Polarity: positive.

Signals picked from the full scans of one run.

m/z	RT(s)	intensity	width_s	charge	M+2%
440.356	730	2.6e1	5	-	-
484.388	730	2.4e1	4	-	-
428.337	730	4.1e0	6	-	-
127.980	730	3.0e0	4	-	-
286.920	731	3.5e0	5	-	-
283.223	731	4.1e0	6	-	-
111.916	731	3.0e0	4	-	-
433.231	732	1.4e1	9	-	-
143.960	732	4.3e1	22	-	-
397.341	732	1.0e1	4	-	-
130.009	732	8.1e0	3	-	-
441.380	732	7.1e0	3	-	-
149.960	732	6.8e0	3	-	-
357.267	733	2.8e1	11	-	-
111.980	733	1.5e1	7	-	-
380.333	733	2.9e1	5	-	-
366.326	733	2.4e1	4	-	-
112.516	734	1.9e1	6	-	-
472.356	734	3.0e0	4	-	-
110.018	735	3.4e1	17	-	-
128.951	735	2.1e1	12	-	-
130.965	735	1.6e1	10	-	-
402.285	735	8.9e0	5	-	-
579.298	735	1.8e1	5	-	-
600.474	735	6.1e0	4	-	-
115.967	736	2.6e1	28	-	-
149.986	736	6.1e0	5	-	-
146.982	736	4.1e0	4	-	-
182.200	736	4.1e0	4	-	-
149.022	736	4.1e0	3	-	-
258.901	737	9.1e0	8	-	-
100.819	737	3.0e0	3	-	-
114.079	738	6.1e0	3	-	-
101.068	738	1.2e1	6	-	-
472.376	738	3.0e0	3	-	-
113.514	738	3.0e0	5	-	-
284.917	739	1.1e1	4	-	-
181.990	739	4.1e0	3	-	-
100.966	739	3.1e0	4	-	-
272.882	739	5.6e0	3	-	-
